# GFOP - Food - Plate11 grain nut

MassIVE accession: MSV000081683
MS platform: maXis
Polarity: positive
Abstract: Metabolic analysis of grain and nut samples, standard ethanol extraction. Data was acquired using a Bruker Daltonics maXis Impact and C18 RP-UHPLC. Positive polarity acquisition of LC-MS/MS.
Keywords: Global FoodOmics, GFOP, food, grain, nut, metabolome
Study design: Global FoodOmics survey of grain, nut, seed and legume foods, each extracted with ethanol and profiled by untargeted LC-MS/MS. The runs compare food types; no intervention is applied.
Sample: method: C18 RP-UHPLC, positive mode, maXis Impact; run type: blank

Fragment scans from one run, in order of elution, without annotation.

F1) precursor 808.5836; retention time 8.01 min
strong (>30%): 184.074 808.583 146.980 749.505 625.515
medium (5-30%): 603.536 750.517 626.513 751.532 604.545

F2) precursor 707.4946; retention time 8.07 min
strong (>30%): 707.493
weak (<5%): 291.229

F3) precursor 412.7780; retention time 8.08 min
strong (>30%): 337.206
medium (5-30%): 339.219 338.209 355.213 319.193 163.016 357.232 184.072 322.215 341.237

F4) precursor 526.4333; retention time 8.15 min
strong (>30%): 133.087 327.199 89.060
medium (5-30%): 328.202 239.148

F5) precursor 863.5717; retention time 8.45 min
strong (>30%): 603.534 604.539
medium (5-30%): 601.521 605.540 283.020 808.582 602.524 860.536 263.236
weak (<5%): 109.101

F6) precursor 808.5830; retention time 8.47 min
strong (>30%): 184.073 808.583 146.981
medium (5-30%): 749.510 603.535 625.519 750.510 626.511 604.535
weak (<5%): 86.096

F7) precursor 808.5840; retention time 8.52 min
strong (>30%): 184.073 808.586
medium (5-30%): 146.980 749.509 625.516 750.513 603.536 626.512 604.537
weak (<5%): 465.238

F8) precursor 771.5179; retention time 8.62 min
strong (>30%): 195.002
medium (5-30%): 771.519 603.536 184.073 577.517 627.537 605.554 601.516 768.537 265.250

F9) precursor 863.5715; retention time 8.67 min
strong (>30%): 603.537 604.538
medium (5-30%): 605.542 601.524 808.591 283.016 602.519 577.515
weak (<5%): 263.237 184.074

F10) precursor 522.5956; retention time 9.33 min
strong (>30%): 522.598
medium (5-30%): 479.269 520.585 480.270
weak (<5%): 270.320

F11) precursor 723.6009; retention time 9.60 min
strong (>30%): 723.601
medium (5-30%): 551.503
weak (<5%): 601.519 623.503 552.512 579.528 603.527 313.277 553.514 120.967

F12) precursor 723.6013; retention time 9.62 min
strong (>30%): 723.602
medium (5-30%): 551.503 552.504
weak (<5%): 623.502 625.514 601.517 579.527 602.527 313.273 721.477

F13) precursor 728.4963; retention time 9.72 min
strong (>30%): 728.497
weak (<5%): 725.507 621.419

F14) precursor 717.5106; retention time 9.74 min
strong (>30%): 575.506 577.518 576.505
medium (5-30%): 578.528 601.522 579.535 117.091 447.292 175.129 621.421

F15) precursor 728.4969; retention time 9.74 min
strong (>30%): 728.498
medium (5-30%): 184.075
weak (<5%): 553.507 591.524 631.563

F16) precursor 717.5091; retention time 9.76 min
strong (>30%): 575.507 577.518 576.506
medium (5-30%): 578.526 263.239 313.271 599.510 600.503 621.487 505.335

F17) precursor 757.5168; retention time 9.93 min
strong (>30%): 184.073
medium (5-30%): 757.517
weak (<5%): 185.077

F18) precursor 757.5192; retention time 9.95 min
strong (>30%): 184.074
medium (5-30%): 757.518
weak (<5%): 185.076

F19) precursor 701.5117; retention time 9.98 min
strong (>30%): 698.449 698.952 603.534 601.518 699.456
medium (5-30%): 604.539 602.521 600.507 265.252 339.290

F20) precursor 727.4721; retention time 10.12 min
strong (>30%): 727.472
medium (5-30%): 552.512 626.526 704.465
weak (<5%): 604.543 724.489 704.968 200.122 627.439 87.042

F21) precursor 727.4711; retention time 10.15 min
strong (>30%): 727.471
medium (5-30%): 552.510 724.492 626.523
weak (<5%): 725.432 605.549 604.549 704.465 704.979 95.087

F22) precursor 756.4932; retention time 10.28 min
strong (>30%): 184.073 756.492
weak (<5%): 185.077

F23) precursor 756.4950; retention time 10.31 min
strong (>30%): 184.073 756.493
weak (<5%): 185.076

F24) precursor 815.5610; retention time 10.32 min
strong (>30%): 184.074 815.561
medium (5-30%): 673.617 185.078 675.623 337.105
weak (<5%): 812.619 674.614 813.614 124.998

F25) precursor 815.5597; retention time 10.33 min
strong (>30%): 184.073 815.560
medium (5-30%): 673.618 185.076
weak (<5%): 812.611 674.622 675.626 813.610 679.454 676.627

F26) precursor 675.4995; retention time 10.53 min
strong (>30%): 577.520 578.523
medium (5-30%): 575.507 576.502 579.529 155.010 123.118 339.290 266.256 109.104

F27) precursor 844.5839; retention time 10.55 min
strong (>30%): 844.580
medium (5-30%): 184.072
weak (<5%): 563.369 175.133 233.174 215.145 621.422 505.325 447.297 117.093

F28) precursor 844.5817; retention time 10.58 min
strong (>30%): 844.581
weak (<5%): 184.076 621.418 186.124 447.296 117.094 701.648 737.500 563.384

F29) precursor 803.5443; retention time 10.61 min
strong (>30%): 184.074
medium (5-30%): 417.248 533.328 591.378 87.045 157.122 800.474 475.287 707.447 146.983

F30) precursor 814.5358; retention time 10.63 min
strong (>30%): 814.532 184.073
weak (<5%): 673.614 87.045 417.250 185.075 475.298 533.325 792.038 399.236

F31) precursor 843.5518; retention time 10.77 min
strong (>30%): 843.556
weak (<5%): 475.285 200.122 533.336 417.246 87.045 649.424 823.527 821.056 765.502

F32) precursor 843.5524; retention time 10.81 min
strong (>30%): 843.557
medium (5-30%): 200.123 475.288 87.044
weak (<5%): 184.074 533.337 649.417 841.095 591.378 599.497

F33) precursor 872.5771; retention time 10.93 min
strong (>30%): 872.575
weak (<5%): 649.418 87.044 117.093 475.291 707.455 765.501 200.118 592.378 849.565

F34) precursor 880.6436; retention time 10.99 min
strong (>30%): 175.132 599.502 117.089 597.493 233.173 137.108 115.077 157.122
medium (5-30%): 261.225 108.088

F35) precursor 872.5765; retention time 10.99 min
strong (>30%): 872.577
medium (5-30%): 200.119
weak (<5%): 870.615 700.934 117.089

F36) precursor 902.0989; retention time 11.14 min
strong (>30%): 902.097
medium (5-30%): 591.370
weak (<5%): 765.504 878.593 475.292 599.502 87.045 899.120 707.457

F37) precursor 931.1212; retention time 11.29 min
strong (>30%): 931.120
medium (5-30%): 599.507 337.168 600.507 339.163
weak (<5%): 338.171 765.500 601.521 417.248 928.662

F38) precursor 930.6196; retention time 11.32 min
strong (>30%): 930.618
medium (5-30%): 599.506 337.170 339.163 600.506 200.123
weak (<5%): 533.327 601.516 87.044 475.283

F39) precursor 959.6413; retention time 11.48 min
strong (>30%): 959.641
medium (5-30%): 679.439
weak (<5%): 957.173 175.130 200.118 117.093 533.331 795.559 707.458 233.177

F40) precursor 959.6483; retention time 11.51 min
strong (>30%): 959.640
weak (<5%): 117.092 939.617 957.671 215.154 649.410 957.188

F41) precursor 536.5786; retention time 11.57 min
strong (>30%): 536.578
medium (5-30%): 282.279
weak (<5%): 280.266 299.307 534.574 284.293 285.300

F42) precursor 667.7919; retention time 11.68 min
strong (>30%): 667.789
weak (<5%): 621.417

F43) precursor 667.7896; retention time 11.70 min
strong (>30%): 667.786
weak (<5%): 351.225 665.528

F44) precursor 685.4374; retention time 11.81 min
strong (>30%): 685.435
weak (<5%): 682.461

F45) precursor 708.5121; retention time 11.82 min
strong (>30%): 607.393 551.331 663.455 495.269 552.332 664.457 608.392
medium (5-30%): 496.271 439.201 665.459

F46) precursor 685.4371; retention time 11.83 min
strong (>30%): 685.436
weak (<5%): 552.330

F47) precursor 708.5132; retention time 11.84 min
strong (>30%): 607.392 551.328 663.452 495.268 664.454 608.389
medium (5-30%): 496.268 552.333 439.198 609.400

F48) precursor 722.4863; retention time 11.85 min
strong (>30%): 685.437
medium (5-30%): 686.442 551.330 663.455 607.396 495.266 552.331 664.452 603.536 608.396

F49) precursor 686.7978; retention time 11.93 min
strong (>30%): 686.799
medium (5-30%): 671.114 670.793 380.245 684.448

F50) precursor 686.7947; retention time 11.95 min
strong (>30%): 686.799
weak (<5%): 671.126 409.258 467.305 670.770 671.450 417.242

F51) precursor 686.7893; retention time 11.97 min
strong (>30%): 438.286 671.118 417.254 496.329 533.325 670.788

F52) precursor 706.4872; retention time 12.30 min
strong (>30%): 706.485
medium (5-30%): 496.336

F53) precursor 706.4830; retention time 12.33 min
strong (>30%): 706.486 706.148 706.820
medium (5-30%): 705.802 705.465
weak (<5%): 706.750
